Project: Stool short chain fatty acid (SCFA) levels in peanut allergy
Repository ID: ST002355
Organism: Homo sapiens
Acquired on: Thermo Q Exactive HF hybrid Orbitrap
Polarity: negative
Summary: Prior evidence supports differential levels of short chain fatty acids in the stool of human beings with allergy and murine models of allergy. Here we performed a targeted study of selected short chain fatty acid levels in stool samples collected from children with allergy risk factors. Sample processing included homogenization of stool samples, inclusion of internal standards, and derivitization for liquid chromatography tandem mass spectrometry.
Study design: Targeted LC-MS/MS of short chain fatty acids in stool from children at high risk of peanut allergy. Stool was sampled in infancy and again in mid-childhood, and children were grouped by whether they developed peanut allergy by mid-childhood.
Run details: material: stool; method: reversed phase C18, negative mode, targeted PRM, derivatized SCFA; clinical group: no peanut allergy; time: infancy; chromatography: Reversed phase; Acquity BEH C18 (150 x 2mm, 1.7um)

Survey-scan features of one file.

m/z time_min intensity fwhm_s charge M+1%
235.9893 10.48 1.1e4 7 - -
174.9159 10.48 6.4e3 1 - -
396.1938 10.48 6.0e3 3 - -
280.9387 10.48 4.8e3 20 - -
329.0897 10.49 5.5e3 3 - -
222.8859 10.49 5.1e3 6 - -
213.0556 10.49 5.1e3 2 - -
256.9375 10.49 4.9e3 2 - -
395.1905 10.50 2.5e4 4 - -
339.9119 10.50 7.0e3 1 - -
164.8968 10.50 5.6e3 6 - -
323.9009 10.50 5.6e3 47 - -
415.8674 10.50 5.5e3 13 - -
313.1485 10.50 1.1e4 4 - -
355.8622 10.51 5.7e3 10 - -
235.8617 10.52 1.3e4 17 - -
339.9118 10.52 8.7e3 2 - -
284.9324 10.52 5.0e3 20 - -
261.1892 10.53 7.6e3 3 - -
401.8830 10.53 5.3e3 2 - -
196.9463 10.54 7.2e3 5 - -
391.8976 10.54 5.2e3 30 - -
176.8836 10.55 5.2e3 24 - -
215.0097 10.55 1.5e4 1 - -
232.9982 10.55 5.2e3 30 - -
347.0574 10.56 2.7e4 3 - -
283.1014 10.56 1.6e4 5 - -
339.9121 10.56 8.3e3 5 - -
493.1619 10.56 5.1e3 2 - -
362.1731 10.56 4.8e3 1 - -
180.9293 10.57 9.7e3 16 - -
457.1852 10.57 1.3e4 3 - -
219.8625 10.57 5.1e3 12 - -
410.8787 10.58 4.9e3 11 - -
207.8776 10.58 5.0e3 16 - -
247.9627 10.59 5.0e3 13 - -
290.1978 10.59 2.0e4 9 - -
496.3219 10.59 9.7e3 14 - -
270.0889 10.60 1.5e4 3 - -
305.1188 10.61 2.8e4 3 1 26
372.1763 10.61 1.3e4 4 - -
453.2867 10.61 8.7e3 2 - -
341.0955 10.61 6.4e3 2 - -
210.9285 10.61 5.4e3 4 - -
231.9556 10.61 4.8e3 2 - -
227.1289 10.61 2.3e4 4 - -
174.9968 10.61 1.9e4 5 - -
235.9904 10.61 1.2e4 6 - -
181.0160 10.61 8.8e3 4 - -
243.0111 10.61 5.0e3 6 - -
165.9300 10.62 5.0e3 8 - -
329.2340 10.63 9.4e3 4 - -
339.9116 10.63 7.5e3 2 - -
297.0476 10.63 9.8e3 2 - -
315.0584 10.63 9.3e3 2 - -
279.1219 10.63 5.6e3 2 - -
475.1984 10.63 5.5e3 3 - -
215.0097 10.66 1.5e4 2 - -
285.2076 10.66 4.8e3 8 - -
339.9115 10.67 8.0e3 5 - -
489.8305 10.67 5.2e3 25 - -
174.9143 10.67 1.9e4 4 - -
235.8616 10.67 1.3e4 5 - -
285.9925 10.67 5.7e3 7 - -
324.1849 10.67 5.1e3 3 - -
202.9607 10.68 4.9e3 15 - -
260.1828 10.68 4.9e3 3 - -
287.9131 10.69 4.9e3 4 - -
227.9668 10.70 5.4e3 47 - -
235.8636 10.70 8.9e3 2 - -
180.9306 10.70 6.1e3 2 - -
199.9360 10.70 5.5e3 29 - -
366.8881 10.71 5.5e3 7 - -
379.2345 10.71 5.5e3 18 - -
255.1514 10.71 2.1e4 3 - -
218.0570 10.72 9.8e3 3 - -
152.0220 10.72 5.7e3 3 - -
243.0111 10.72 5.1e3 14 - -
211.0974 10.72 5.8e3 9 - -
174.9967 10.73 1.9e4 5 - -
235.9907 10.73 1.3e4 4 - -
196.9466 10.73 7.1e3 12 - -
228.9636 10.73 5.7e3 23 - -
445.8323 10.73 4.9e3 6 - -
181.0160 10.73 9.3e3 5 - -
179.8919 10.73 4.8e3 2 - -
411.1611 10.74 8.0e3 3 - -
457.1667 10.74 4.9e3 4 - -
239.0150 10.74 5.1e3 22 - -
313.1159 10.75 1.9e4 3 - -
286.0968 10.75 1.4e4 3 - -
232.9869 10.75 5.1e3 8 - -
174.9142 10.75 1.9e4 3 - -
235.8621 10.75 1.3e4 5 - -
339.9123 10.75 9.4e3 10 - -
157.0863 10.75 5.1e3 4 - -
315.1818 10.76 7.3e3 3 - -
201.9321 10.76 5.3e3 24 - -
222.8859 10.77 5.5e3 13 - -
189.0529 10.77 5.5e3 10 - -
277.9069 10.77 5.9e3 19 - -
207.9185 10.78 4.8e3 2 - -
365.8899 10.78 6.2e3 2 - -
210.9298 10.78 5.2e3 2 - -
309.8705 10.78 5.0e3 4 - -
226.9006 10.78 4.9e3 7 - -
196.9466 10.79 7.4e3 11 - -
174.9970 10.80 1.9e4 4 - -
235.9911 10.80 1.2e4 4 - -
156.8947 10.80 4.9e3 7 - -
436.1998 10.80 1.2e4 2 - -
218.9702 10.80 5.3e3 5 - -
397.8266 10.80 5.0e3 10 - -
249.9051 10.80 5.0e3 13 - -
234.1582 10.81 5.5e3 3 - -
301.9348 10.81 5.0e3 6 - -
421.8432 10.81 4.8e3 3 - -
215.0098 10.82 2.5e4 1 - -
174.9146 10.82 1.8e4 2 - -
483.3337 10.82 9.0e3 2 - -
273.0844 10.83 5.2e3 2 - -
188.0349 10.83 7.9e3 4 - -
341.0645 10.83 6.6e3 3 - -
343.0801 10.84 1.9e4 3 - -
221.9500 10.84 8.2e3 4 - -
191.9287 10.84 5.0e3 6 - -
347.1003 10.84 1.3e4 3 - -
266.9481 10.84 1.0e4 4 - -
323.9934 10.84 6.4e3 2 - -
174.9962 10.85 1.8e4 4 - -
273.0634 10.85 1.3e4 3 - -
299.0638 10.85 1.3e4 3 - -
272.0449 10.85 1.3e4 3 - -
397.2061 10.85 8.9e3 4 - -
272.0556 10.85 7.6e3 2 - -
194.9054 10.85 5.0e3 5 - -
272.9546 10.85 4.9e3 2 - -
237.9449 10.85 9.4e3 4 - -
164.9987 10.85 5.0e3 7 - -
181.0154 10.85 8.8e3 4 - -
210.9284 10.85 5.2e3 4 - -
214.8920 10.85 4.8e3 9 - -
157.0863 10.86 4.9e3 5 - -
187.1335 10.86 1.6e4 4 - -
305.1188 10.86 1.3e4 3 - -
356.2297 10.86 5.3e3 2 - -
351.1244 10.87 1.8e4 3 1 27
415.8674 10.87 5.4e3 13 - -
464.2774 10.87 1.1e4 3 - -
433.8375 10.87 4.8e3 10 - -
169.8332 10.88 5.3e3 11 - -
322.1451 10.88 2.0e4 4 2 42
324.1398 10.88 5.6e3 1 - -
274.8861 10.88 5.3e3 27 - -
215.0097 10.89 2.1e4 2 - -
347.0574 10.89 9.2e3 3 - -
436.1999 10.90 7.8e3 3 - -
162.9818 10.90 4.9e3 4 - -
226.9974 10.91 2.9e4 4 - -
481.0430 10.91 6.3e3 3 - -
333.1303 10.91 4.9e3 3 - -
174.9966 10.92 1.6e4 4 - -
235.9903 10.92 1.1e4 4 - -
339.9123 10.92 9.6e3 9 - -
181.0158 10.92 7.4e3 4 - -
265.1426 10.93 1.8e4 3 - -
333.1371 10.93 7.7e3 4 - -
329.2340 10.95 5.6e3 3 - -
361.0640 10.96 5.9e3 2 - -
269.0533 10.96 1.5e4 3 - -
437.2918 10.97 6.0e3 2 - -
339.9118 10.98 9.1e3 1 - -
